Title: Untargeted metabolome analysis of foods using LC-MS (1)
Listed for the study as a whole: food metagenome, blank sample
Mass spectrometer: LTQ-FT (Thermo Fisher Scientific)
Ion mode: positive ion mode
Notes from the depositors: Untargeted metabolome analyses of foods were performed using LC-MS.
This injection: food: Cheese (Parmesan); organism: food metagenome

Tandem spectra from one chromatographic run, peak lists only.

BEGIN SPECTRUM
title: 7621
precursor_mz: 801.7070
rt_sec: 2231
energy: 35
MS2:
734.9932:39
739.3638:42
762.9879:44
773.3463:49
778.3410:50
781.1901:100
783.8163:41
787.4797:60
789.9951:39
791.7744:90
END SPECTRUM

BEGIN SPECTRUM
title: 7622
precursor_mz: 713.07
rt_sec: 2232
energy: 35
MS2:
523.3115:68
689.9099:52
692.6973:64
697.9753:58
699.3815:100
701.4610:79
702.3373:91
END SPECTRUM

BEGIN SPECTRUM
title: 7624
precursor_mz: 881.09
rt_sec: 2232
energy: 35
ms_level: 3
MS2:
394.3109:5
510.4681:7
532.6549:22
568.3930:28
671.6825:45
672.6845:17
683.0170:11
725.9202:23
736.6992:8
742.6064:10
775.7451:12
815.5463:12
830.5181:48
860.6005:90
862.4998:88
863.3994:100
866.6379:21
END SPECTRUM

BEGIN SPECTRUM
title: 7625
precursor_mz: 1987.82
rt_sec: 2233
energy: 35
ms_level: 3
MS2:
1882.7427:22
1911.2344:49
1916.4895:56
1928.3499:24
1938.4851:28
1943.1765:42
1955.5618:24
1958.3401:27
1959.7817:22
1968.8191:25
1972.2183:50
1974.3140:27
1979.0178:29
1980.3479:23
1981.2278:100
1982.9604:40
1985.2668:22
1986.2781:27
END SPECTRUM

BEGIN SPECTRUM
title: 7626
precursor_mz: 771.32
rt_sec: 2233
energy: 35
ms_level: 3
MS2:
551.3895:53
571.3095:13
581.5361:20
630.5925:14
666.3626:19
707.1774:10
720.6746:60
732.6422:76
746.5790:66
755.1812:100
756.6622:57
END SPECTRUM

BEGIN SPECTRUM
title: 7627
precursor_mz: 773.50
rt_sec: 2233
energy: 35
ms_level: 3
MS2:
455.4658:16
568.7818:65
607.2898:14
614.7569:15
619.5294:24
626.8759:19
653.0419:22
664.2958:22
688.4269:28
699.0686:11
701.8933:100
707.3055:22
714.4246:14
715.8017:39
728.5513:18
738.1682:21
738.9357:26
750.4799:11
END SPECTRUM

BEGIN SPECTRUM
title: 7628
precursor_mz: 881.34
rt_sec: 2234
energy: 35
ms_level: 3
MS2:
425.1174:12
695.1814:17
735.0808:26
738.4573:14
748.3378:23
791.3749:12
814.6591:11
815.8829:20
823.9557:18
826.6324:35
828.6317:47
830.9421:36
835.1265:20
840.2870:19
848.0583:11
857.0216:43
861.8232:100
865.0763:23
END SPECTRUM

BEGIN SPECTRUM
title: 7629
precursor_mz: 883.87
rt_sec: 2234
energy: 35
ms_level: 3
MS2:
328.3176:8
443.2527:11
525.1887:9
702.6828:14
707.8768:16
730.1414:17
751.9413:10
793.9771:14
802.8348:12
816.7537:23
835.3910:28
848.3666:6
859.3625:24
860.8591:22
863.2034:37
864.9297:100
866.5958:12
867.4979:11
END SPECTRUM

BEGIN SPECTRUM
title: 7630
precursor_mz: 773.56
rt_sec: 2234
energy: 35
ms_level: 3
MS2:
473.1426:31
646.6465:31
664.8154:60
704.2134:43
705.1022:31
711.6771:53
712.8886:32
719.9745:34
725.1144:57
727.0251:48
731.7914:47
739.0099:65
740.6105:32
742.1024:50
751.0143:35
753.2091:87
757.2231:100
763.2022:42
END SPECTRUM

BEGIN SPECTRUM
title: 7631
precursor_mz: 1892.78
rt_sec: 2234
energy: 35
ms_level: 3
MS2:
1578.0114:14
1631.8269:15
1722.3749:30
1770.8986:14
1790.5013:80
1811.5358:33
1821.1451:22
1825.4916:22
1847.1194:100
1849.2373:17
1858.7833:55
1862.6514:63
1864.2347:19
1875.5452:50
1880.0452:22
1884.8430:15
1886.1998:51
1890.0634:78
END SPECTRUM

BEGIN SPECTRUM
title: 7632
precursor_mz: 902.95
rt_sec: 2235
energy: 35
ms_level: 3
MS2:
360.5123:6
502.0889:13
522.7291:4
587.4861:7
757.3489:5
814.9136:61
843.5624:25
852.7875:8
861.2225:5
864.1852:33
879.1097:28
881.6142:100
888.6535:15
END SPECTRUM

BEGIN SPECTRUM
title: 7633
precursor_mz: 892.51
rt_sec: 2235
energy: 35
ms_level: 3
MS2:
457.3813:12
682.8215:13
776.6135:6
778.8258:21
809.8911:19
812.7901:32
815.2119:47
835.0762:83
851.1503:13
871.4222:100
875.2687:17
881.4096:88
883.8148:35
END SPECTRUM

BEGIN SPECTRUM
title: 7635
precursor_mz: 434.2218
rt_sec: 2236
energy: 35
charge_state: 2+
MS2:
263.1275:38
264.2184:5
312.7301:5
321.3671:17
360.7821:12
411.4484:18
425.4820:20
513.2948:5
577.3901:5
605.3887:100
606.3752:24
720.4425:7
END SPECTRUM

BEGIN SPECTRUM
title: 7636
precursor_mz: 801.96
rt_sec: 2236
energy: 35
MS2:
729.7264:36
735.3389:35
762.9705:48
781.3672:40
783.8287:100
785.1548:39
788.3128:39
790.7853:54
END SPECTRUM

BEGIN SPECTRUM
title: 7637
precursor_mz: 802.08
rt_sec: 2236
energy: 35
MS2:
735.0577:43
747.1279:50
759.6508:41
765.5790:49
773.4711:40
780.8211:47
781.5082:100
785.8529:47
789.7730:47
791.8585:57
END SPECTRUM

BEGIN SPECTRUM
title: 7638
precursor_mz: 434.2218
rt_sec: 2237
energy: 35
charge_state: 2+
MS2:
263.1575:44
264.2423:7
312.7799:7
321.3788:25
355.5194:7
360.9045:19
411.6086:14
425.5330:22
513.2927:7
577.4146:5
605.4107:100
606.4487:36
607.4461:5
720.4843:6
END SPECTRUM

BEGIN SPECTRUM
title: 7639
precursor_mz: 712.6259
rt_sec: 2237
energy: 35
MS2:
583.8500:80
664.4959:55
686.8194:51
692.5630:100
699.5032:94
701.7975:91
702.5062:74
END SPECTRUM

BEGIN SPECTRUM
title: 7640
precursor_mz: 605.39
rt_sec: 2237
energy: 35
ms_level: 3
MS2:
351.4426:5
355.3622:4
379.3251:5
450.4453:27
468.4012:17
474.3392:9
492.3552:33
493.4129:7
577.4129:100
578.5557:6
587.4006:29
END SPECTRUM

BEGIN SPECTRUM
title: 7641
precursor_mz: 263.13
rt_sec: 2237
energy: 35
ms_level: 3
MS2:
116.2026:13
166.0977:35
217.1213:100
244.7703:20
246.3740:4
END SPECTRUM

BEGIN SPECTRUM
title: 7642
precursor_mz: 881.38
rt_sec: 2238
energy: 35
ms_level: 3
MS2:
341.2910:14
650.1936:52
701.5334:52
765.4236:41
768.7697:61
770.0779:44
808.4328:31
813.6546:41
814.5667:58
830.6932:17
831.5026:21
834.9525:39
840.4514:92
845.0446:14
848.7918:21
856.3973:31
864.5555:100
867.3134:68
END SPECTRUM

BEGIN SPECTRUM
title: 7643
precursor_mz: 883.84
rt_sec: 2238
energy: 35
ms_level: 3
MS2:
531.1822:48
575.3842:39
628.3829:38
696.5360:90
707.0627:96
731.9182:28
773.7845:11
776.3356:10
818.3652:100
830.4271:29
855.9599:8
856.9601:99
865.6913:50
866.6689:36
END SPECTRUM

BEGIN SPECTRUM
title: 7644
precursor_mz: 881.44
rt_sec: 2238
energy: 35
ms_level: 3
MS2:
285.3266:14
292.2209:4
354.6073:5
458.1812:12
460.8347:5
490.5775:20
656.6074:5
735.6605:32
774.8117:9
775.8395:22
790.9836:39
830.7143:24
848.6248:50
857.8036:100
862.9667:99
864.4223:14
868.2469:37
END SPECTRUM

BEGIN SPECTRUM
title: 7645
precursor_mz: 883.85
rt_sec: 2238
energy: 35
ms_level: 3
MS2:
455.1256:11
615.8582:25
620.5760:11
630.5873:18
695.9666:20
701.2099:15
732.5082:13
776.2593:22
784.7295:12
788.4360:19
820.3340:30
831.6111:26
835.6697:100
836.8598:24
852.7374:14
859.4163:39
860.1574:23
861.7939:83
END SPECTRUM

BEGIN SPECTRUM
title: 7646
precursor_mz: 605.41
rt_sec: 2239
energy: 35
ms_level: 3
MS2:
355.2648:6
379.3370:8
450.3671:16
468.3928:14
474.2545:11
492.2610:29
559.1585:4
577.3986:100
578.4330:13
587.4618:20
END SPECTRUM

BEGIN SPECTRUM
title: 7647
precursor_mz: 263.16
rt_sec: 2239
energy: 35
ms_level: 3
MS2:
87.3395:8
119.9047:12
166.0224:47
201.0145:47
217.1898:100
245.1963:26
END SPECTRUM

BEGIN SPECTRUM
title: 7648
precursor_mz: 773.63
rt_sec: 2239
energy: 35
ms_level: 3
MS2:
247.9155:10
359.4108:25
440.5637:20
455.6648:41
653.0392:28
679.9294:14
692.4248:49
727.4256:81
729.2267:32
754.2156:15
762.8990:100
END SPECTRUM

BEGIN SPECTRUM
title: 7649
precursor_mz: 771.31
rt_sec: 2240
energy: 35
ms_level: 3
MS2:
220.9976:17
249.1462:23
309.5267:18
496.8342:65
512.0809:13
525.2448:17
565.3771:15
566.8163:38
601.3715:15
655.5097:23
659.8962:14
666.6076:24
696.5836:88
728.9684:43
732.8268:22
744.4332:43
755.7231:36
759.6476:100
END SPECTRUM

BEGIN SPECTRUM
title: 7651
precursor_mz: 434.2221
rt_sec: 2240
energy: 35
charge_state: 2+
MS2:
263.1150:41
264.1363:4
312.7528:5
318.0627:10
321.3914:19
355.4106:4
361.0455:17
411.4698:14
425.4801:21
513.3452:5
577.4542:5
605.4074:100
606.4189:25
720.4602:5
END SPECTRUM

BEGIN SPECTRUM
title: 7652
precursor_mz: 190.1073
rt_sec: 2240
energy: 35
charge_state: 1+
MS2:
144.0137:35
171.9204:100
END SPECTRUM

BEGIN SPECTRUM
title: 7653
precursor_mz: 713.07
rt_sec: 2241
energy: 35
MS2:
523.7209:20
583.3290:24
583.9443:34
611.9520:26
614.6865:27
638.5612:32
664.9473:21
679.2415:18
686.3369:25
688.7653:28
692.4636:53
693.2125:64
695.0904:18
696.1852:30
698.9323:77
699.7646:44
701.9142:100
702.8555:51
END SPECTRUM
